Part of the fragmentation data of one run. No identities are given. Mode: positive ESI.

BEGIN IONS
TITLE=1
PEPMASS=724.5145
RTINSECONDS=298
88.1136 1
100.1135 5
102.1307 2
103.1301 1
105.0684 1
623.3351 2
625.3819 4
625.4164 7
664.5322 1
683.2316 14
707.3815 2
707.4073 1
724.5184 100
END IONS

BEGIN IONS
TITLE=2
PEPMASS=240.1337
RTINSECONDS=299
84.0809 3
85.0431 20
127.0857 49
149.0252 11
180.9808 8
198.0815 11
198.1003 7
198.1255 8
198.8997 2
223.1131 7
240.1350 100
END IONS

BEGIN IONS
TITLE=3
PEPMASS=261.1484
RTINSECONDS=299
98.9764 100
99.9799 37
100.1200 7
140.0040 8
141.0052 17
158.9965 9
159.0428 12
159.9990 19
160.0075 13
160.0357 27
200.0276 15
201.0543 7
END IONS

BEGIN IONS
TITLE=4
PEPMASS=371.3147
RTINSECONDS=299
59.0641 89
88.1110 19
100.1085 10
100.1179 14
102.1255 21
111.0470 62
127.0739 16
129.0597 12
140.0875 33
354.2232 13
371.3198 100
END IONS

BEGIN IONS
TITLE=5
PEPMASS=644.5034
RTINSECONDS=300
127.1097 2
155.1399 3
227.1272 19
371.2495 5
399.2731 14
427.3079 6
439.3760 30
455.3397 27
459.2808 8
483.3636 12
483.3863 4
584.3163 2
609.4688 38
644.5041 100
END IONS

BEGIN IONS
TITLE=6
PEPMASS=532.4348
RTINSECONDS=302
83.0883 3
100.1136 49
133.0846 2
515.4059 3
532.4340 100
END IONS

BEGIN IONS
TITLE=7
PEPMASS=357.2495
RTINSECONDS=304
59.0610 4
67.0543 1
88.1106 3
162.9469 23
196.9178 2
225.1296 4
236.2417 4
264.2687 2
298.1718 8
340.3226 7
348.2398 17
348.2655 7
357.2509 100
END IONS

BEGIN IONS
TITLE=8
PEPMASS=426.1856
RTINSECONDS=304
100.1125 100
426.1838 54
END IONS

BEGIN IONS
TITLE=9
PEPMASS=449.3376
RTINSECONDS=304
59.0636 68
350.3344 4
350.3579 6
389.0387 3
393.0913 6
407.1904 6
449.3357 100
END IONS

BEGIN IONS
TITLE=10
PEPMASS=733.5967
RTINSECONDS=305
184.0728 29
675.5413 100
733.5928 14
END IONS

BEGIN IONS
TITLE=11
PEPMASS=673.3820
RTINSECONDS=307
613.1351 25
637.4636 100
673.3819 64
END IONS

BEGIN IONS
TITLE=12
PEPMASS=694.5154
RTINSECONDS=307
474.4687 8
492.4756 5
579.5336 100
664.9838 9
694.5183 78
END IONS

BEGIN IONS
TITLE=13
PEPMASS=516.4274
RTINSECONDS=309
83.0952 1
100.1121 3
355.2810 2
416.2130 2
433.2076 1
458.4151 3
458.4256 2
516.4250 100
END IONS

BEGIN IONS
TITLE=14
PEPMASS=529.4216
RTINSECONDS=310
59.0639 39
469.1475 2
469.2820 2
469.3661 8
485.3158 2
512.3252 4
529.4185 100
END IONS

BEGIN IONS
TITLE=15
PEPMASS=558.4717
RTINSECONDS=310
88.0761 39
88.1136 100
100.1147 8
355.2784 21
371.2195 6
380.2710 4
383.3186 10
429.3402 17
515.3245 5
517.3469 28
541.3492 7
END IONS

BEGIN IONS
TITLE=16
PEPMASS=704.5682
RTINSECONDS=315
184.0737 23
185.0768 10
186.0782 9
187.0809 1
686.5579 1
704.5666 100
END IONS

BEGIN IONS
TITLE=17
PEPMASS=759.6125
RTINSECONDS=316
184.0735 26
701.5561 100
759.6024 20
END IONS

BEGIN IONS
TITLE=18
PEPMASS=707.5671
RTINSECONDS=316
494.4877 3
500.4895 2
518.4952 2
524.4985 15
648.4931 27
707.5648 100
END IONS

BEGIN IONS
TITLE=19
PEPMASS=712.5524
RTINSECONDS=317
184.0738 45
518.4930 6
529.4953 4
540.4651 23
540.4983 10
653.4506 4
653.4904 5
664.4633 53
701.5190 4
701.5554 100
END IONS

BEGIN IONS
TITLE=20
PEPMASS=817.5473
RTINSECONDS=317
217.1586 7
219.1736 64
346.1710 9
564.3430 36
632.3126 4
632.3354 9
688.4021 20
723.5323 5
744.4457 4
744.4659 7
759.5665 11
772.5195 12
782.5096 10
817.5393 100
END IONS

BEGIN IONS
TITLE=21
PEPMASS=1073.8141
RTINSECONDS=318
664.4763 12
723.5421 100
724.5431 8
1073.8143 70
END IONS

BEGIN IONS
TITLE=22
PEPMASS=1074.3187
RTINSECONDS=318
540.4626 5
664.4580 19
665.4780 8
723.5329 100
724.5478 45
1074.3082 63
END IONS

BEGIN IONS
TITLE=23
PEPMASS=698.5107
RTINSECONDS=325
74.0985 1
100.1137 1
119.0883 8
184.0758 3
515.4457 1
638.4733 4
639.4594 22
653.4482 24
653.4836 2
681.5204 2
698.5166 100
END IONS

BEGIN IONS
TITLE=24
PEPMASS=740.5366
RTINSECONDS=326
100.1129 25
184.0679 5
350.3424 5
459.2504 4
528.4536 7
528.4700 12
529.3231 4
557.5043 5
652.4656 53
681.4681 8
709.0293 13
711.5380 100
END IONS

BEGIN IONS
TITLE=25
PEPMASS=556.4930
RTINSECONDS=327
83.0841 4
89.0595 5
100.1138 65
133.0849 10
371.2255 19
371.2444 3
539.4128 13
556.4902 100
END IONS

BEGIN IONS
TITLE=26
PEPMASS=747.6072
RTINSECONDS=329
184.0728 39
689.5552 100
747.6006 65
END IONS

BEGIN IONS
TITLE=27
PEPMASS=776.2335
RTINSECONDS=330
223.0653 4
281.0498 14
297.0823 5
341.0174 13
355.0712 27
371.1018 29
429.0859 13
445.1238 15
503.1054 9
519.1371 4
593.4506 6
717.4485 5
741.1918 11
776.2275 100
END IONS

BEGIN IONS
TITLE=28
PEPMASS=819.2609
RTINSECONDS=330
59.0636 7
476.2598 2
502.3280 2
616.1849 21
750.5645 4
759.2510 4
761.5649 3
776.5007 1
787.9542 4
788.0156 5
788.0432 5
788.4971 2
802.4995 3
819.2545 100
END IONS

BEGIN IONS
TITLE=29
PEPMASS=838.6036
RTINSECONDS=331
184.0733 11
753.5280 5
780.5515 100
838.6066 26
END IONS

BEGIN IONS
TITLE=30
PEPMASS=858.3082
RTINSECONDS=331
59.0634 7
83.0914 3
100.1110 15
184.0717 3
675.5388 5
711.5062 3
741.5282 3
776.4969 5
776.5102 15
776.5246 3
777.5079 2
826.9872 3
827.0134 5
858.3005 100
END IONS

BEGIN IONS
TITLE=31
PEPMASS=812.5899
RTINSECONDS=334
184.0730 19
569.4454 4
627.5361 11
752.5153 21
754.5369 100
812.5983 79
END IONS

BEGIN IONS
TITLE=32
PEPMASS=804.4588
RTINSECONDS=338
184.0728 41
219.1740 89
220.1778 100
221.1806 39
222.1833 6
787.5347 30
END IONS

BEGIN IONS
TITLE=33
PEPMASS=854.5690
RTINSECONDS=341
184.0733 11
577.5184 42
837.5483 5
854.5650 100
END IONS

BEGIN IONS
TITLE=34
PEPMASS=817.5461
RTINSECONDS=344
179.1059 8
184.0754 2
219.1743 39
235.1682 2
688.3976 4
744.4550 9
759.5637 12
817.5418 100
END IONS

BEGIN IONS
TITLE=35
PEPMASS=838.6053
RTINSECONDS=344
184.0729 12
780.5526 100
838.6063 22
END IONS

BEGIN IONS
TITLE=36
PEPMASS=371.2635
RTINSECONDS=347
118.9201 3
136.9355 8
162.9475 23
184.0721 1
222.0187 5
239.1409 2
252.1413 3
264.2709 21
290.2852 4
294.2068 4
362.2589 29
362.2845 2
371.2637 100
END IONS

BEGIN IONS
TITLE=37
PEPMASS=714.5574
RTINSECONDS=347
184.0734 35
520.5139 5
542.4885 24
666.4818 35
703.5721 100
704.5807 7
714.5530 40
END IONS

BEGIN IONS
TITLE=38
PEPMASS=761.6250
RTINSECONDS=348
184.0736 26
703.5739 100
761.6216 20
END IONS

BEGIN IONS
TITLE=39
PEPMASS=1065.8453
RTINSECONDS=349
184.0732 15
666.4833 14
703.5717 100
725.5550 59
1065.8458 43
END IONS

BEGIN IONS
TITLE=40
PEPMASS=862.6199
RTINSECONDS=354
184.0729 5
264.2681 18
408.2030 6
502.4923 7
520.5054 57
538.5170 12
621.4842 10
745.4787 15
802.5391 7
804.5466 63
806.5903 5
844.6080 62
845.5401 8
862.6141 100
END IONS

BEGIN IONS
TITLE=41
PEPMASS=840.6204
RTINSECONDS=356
184.0731 13
782.5676 100
840.6131 24
END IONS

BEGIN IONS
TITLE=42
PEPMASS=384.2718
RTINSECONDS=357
86.0983 2
118.9209 4
135.9202 1
136.9303 2
162.9460 24
184.0736 2
222.0218 7
262.2521 12
264.2637 3
292.2968 1
322.2421 2
369.2543 1
375.2668 22
384.2710 100
END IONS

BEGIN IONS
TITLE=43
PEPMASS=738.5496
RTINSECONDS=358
184.0727 4
533.4949 2
542.4847 3
555.4584 1
568.5020 6
597.4857 17
666.4772 4
666.5035 3
679.4506 4
679.4717 6
692.4922 9
725.5540 28
726.5446 2
738.5425 100
END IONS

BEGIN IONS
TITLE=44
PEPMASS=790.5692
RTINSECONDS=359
184.0728 11
369.3507 8
404.3831 4
568.5096 2
605.5425 4
607.4693 7
649.5146 2
693.5001 3
731.4619 6
732.5522 25
751.5698 12
752.5722 9
769.4773 2
790.5602 100
END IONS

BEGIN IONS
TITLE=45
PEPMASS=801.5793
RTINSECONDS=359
184.0730 15
203.1412 4
219.1745 100
618.5181 7
742.4998 11
758.0102 6
784.5310 18
END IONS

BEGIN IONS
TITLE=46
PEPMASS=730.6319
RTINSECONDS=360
184.0736 100
185.0767 31
712.5814 9
END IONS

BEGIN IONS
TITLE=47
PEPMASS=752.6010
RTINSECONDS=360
568.5056 10
569.5100 58
692.4969 11
693.5009 100
END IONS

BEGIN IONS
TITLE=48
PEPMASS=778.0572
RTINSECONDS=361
184.0705 22
568.5106 19
595.4605 20
621.4523 15
692.4939 52
719.4577 15
725.5418 25
727.5712 49
729.5917 19
732.5295 13
732.5596 14
751.5660 100
751.6013 13
752.5801 15
END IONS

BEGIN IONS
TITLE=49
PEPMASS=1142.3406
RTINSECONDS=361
725.5472 25
727.5518 25
727.5840 15
735.5530 9
751.5129 9
751.5690 100
752.5715 18
752.5966 9
755.5370 30
804.5505 19
828.5369 21
828.5596 9
828.6059 13
1138.6754 39
END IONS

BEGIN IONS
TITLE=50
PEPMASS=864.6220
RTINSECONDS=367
184.0728 11
806.5656 100
864.6185 16
END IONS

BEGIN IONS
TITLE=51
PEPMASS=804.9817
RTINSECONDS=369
146.9821 5
184.0723 6
599.5029 6
621.4827 100
622.4834 7
717.5892 4
745.4753 81
746.4686 7
END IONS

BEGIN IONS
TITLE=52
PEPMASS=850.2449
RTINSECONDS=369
266.9951 3
281.0527 12
341.0183 9
355.0681 36
371.1020 20
429.0838 10
445.1158 19
445.1316 3
503.1130 9
802.0479 4
804.5356 6
815.1900 7
815.2148 9
850.2456 100
END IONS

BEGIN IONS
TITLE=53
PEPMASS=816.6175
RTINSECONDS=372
184.0732 14
758.5682 100
816.6129 24
END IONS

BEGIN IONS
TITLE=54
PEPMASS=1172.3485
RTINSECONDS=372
184.0751 13
721.4440 6
721.4911 10
745.4683 5
758.5498 27
759.5684 5
780.5449 57
781.5560 14
782.5641 57
792.6015 6
804.5529 100
805.5446 13
805.5682 6
1172.3328 68
END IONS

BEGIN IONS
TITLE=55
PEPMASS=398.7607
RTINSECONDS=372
86.0928 4
295.1955 6
319.1942 100
398.7624 19
END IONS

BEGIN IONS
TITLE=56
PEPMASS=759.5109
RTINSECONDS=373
86.0984 4
125.0005 10
184.0727 100
185.0753 39
757.1462 13
END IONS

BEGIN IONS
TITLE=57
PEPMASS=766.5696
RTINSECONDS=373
184.0736 23
579.5294 2
580.5344 3
581.5390 13
625.5099 5
758.5659 48
766.5693 100
END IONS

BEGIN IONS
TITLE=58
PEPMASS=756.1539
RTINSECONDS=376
184.0746 100
355.2842 6
567.2420 7
567.2599 8
595.2827 5
END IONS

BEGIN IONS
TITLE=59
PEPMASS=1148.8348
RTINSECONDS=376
184.0740 11
597.4850 5
721.4745 10
722.4894 4
758.5676 75
759.5720 37
760.5743 4
780.5499 100
781.5524 55
1148.8372 65
END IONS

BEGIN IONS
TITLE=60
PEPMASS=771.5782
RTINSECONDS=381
184.0730 16
579.5306 11
580.5327 38
581.5421 31
582.5439 95
754.5520 7
754.5786 4
771.5731 100
END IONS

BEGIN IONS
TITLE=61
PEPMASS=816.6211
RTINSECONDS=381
184.0730 16
758.5668 100
END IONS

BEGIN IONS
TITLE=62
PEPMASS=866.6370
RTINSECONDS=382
184.0723 12
808.5841 100
866.6373 19
END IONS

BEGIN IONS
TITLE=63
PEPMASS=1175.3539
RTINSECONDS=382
184.0735 13
758.5657 51
759.5674 16
780.5492 18
780.5870 6
781.5565 17
782.5538 14
784.5844 100
785.5842 44
786.5988 12
806.5626 42
807.5644 32
808.5784 49
1175.3505 97
END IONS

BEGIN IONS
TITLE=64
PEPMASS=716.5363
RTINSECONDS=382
184.0732 19
575.5032 87
716.5461 100
END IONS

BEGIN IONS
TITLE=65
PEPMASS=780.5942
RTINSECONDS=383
146.9817 6
184.0737 100
575.5059 16
597.4836 76
721.4758 99
758.5668 72
759.5707 66
END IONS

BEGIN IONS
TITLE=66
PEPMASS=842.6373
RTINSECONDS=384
184.0732 12
784.5839 100
842.6343 20
END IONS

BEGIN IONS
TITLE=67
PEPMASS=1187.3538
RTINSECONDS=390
184.0751 3
766.5511 6
766.5776 3
780.5339 4
784.5804 11
785.5877 3
788.5437 2
789.5840 2
806.5578 20
807.5629 3
808.5974 5
810.5889 2
822.5877 2
1187.3417 100
END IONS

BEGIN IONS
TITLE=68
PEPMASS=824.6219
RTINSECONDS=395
184.0732 47
185.0760 9
766.5698 100
END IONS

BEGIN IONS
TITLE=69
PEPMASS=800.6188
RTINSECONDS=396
184.0734 35
185.0757 5
742.5722 100
768.5886 7
790.5676 5
END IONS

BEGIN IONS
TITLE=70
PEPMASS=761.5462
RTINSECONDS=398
125.0005 9
184.0730 100
185.0754 41
759.1567 10
END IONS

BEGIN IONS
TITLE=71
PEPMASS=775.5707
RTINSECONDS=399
184.0723 21
385.2744 79
386.2769 100
390.2780 44
391.2781 37
508.2834 6
634.5247 52
731.5024 6
757.5206 5
760.5878 14
768.5814 13
768.6209 6
END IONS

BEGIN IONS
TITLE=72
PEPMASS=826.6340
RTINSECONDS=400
184.0730 21
185.0740 5
766.5702 5
766.6013 8
768.5833 100
826.6312 72
END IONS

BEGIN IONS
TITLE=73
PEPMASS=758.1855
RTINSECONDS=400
184.0730 100
185.0763 4
END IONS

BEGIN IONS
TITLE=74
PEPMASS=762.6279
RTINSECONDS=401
125.0000 5
184.0728 100
185.0759 49
186.0776 24
760.1544 6
END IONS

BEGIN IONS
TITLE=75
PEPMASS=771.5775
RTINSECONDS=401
184.0737 100
185.0762 15
599.4995 5
723.4925 7
760.5840 48
END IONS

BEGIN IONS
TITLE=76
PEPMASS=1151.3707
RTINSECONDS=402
184.0727 7
723.4943 7
760.5822 80
761.5956 5
782.5670 100
783.5605 10
END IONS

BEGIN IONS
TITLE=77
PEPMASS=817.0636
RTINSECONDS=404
184.0745 18
478.3272 4
504.3378 8
506.3612 5
550.3279 5
578.5166 6
611.5356 8
633.5198 25
674.9355 6
757.5128 49
758.5666 34
759.5764 4
760.5632 9
817.0667 100
END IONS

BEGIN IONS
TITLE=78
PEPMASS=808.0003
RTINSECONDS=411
184.0737 68
185.0769 9
603.5439 7
625.5137 26
749.5078 47
786.5977 89
787.6033 100
788.6082 49
END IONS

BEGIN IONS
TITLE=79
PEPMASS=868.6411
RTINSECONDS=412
184.0735 11
810.6012 100
868.6475 15
END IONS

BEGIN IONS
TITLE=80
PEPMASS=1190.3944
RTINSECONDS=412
184.0739 5
749.5103 7
786.6009 73
808.5839 100
809.5901 6
1190.3813 53
END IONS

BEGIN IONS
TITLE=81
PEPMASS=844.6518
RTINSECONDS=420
184.0732 11
786.5996 100
844.6455 30
END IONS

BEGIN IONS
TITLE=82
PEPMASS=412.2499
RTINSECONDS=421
83.0887 5
88.1131 3
100.1121 83
412.2461 100
END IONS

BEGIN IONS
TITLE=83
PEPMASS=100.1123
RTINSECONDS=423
53.0429 4
55.0582 100
83.0883 73
100.1146 69
END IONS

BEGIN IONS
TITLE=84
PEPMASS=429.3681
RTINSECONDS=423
149.0934 4
163.1087 9
165.0895 20
203.1512 2
205.1163 3
215.1438 2
219.1319 3
390.2867 6
399.2949 29
429.3733 100
END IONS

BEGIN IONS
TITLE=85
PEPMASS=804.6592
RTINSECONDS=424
184.0731 14
746.6043 100
804.6484 21
END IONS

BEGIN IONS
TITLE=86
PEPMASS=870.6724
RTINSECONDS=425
184.0730 10
812.6154 100
870.6663 23
END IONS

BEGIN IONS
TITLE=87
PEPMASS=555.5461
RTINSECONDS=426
253.2722 4
264.2690 16
265.2721 33
266.2756 29
267.2823 7
283.2824 5
284.2813 6
507.5238 5
519.5239 9
535.5319 6
537.5316 100
555.5425 19
END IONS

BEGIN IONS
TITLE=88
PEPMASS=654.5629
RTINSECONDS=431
83.0885 2
100.1131 26
525.1630 2
581.2551 2
637.3038 11
654.5670 100
END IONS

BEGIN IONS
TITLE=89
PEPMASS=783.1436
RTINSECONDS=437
184.0716 100
641.5434 18
772.5938 10
END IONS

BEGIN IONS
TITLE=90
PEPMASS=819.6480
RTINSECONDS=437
184.0722 14
579.5327 100
636.5480 7
677.4932 6
720.5537 77
759.5034 25
760.5316 40
761.5893 44
761.6478 20
END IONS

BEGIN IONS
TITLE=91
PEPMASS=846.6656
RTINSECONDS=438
184.0728 12
788.6147 100
846.6563 33
END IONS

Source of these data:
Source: Homo sapiens
Sample: material: plasma; treatment: peak exercise; clinical group: scleroderma, high risk, borderline pulmonary pressures; method: reversed-phase LC-MS, positive mode, QTOF
Study: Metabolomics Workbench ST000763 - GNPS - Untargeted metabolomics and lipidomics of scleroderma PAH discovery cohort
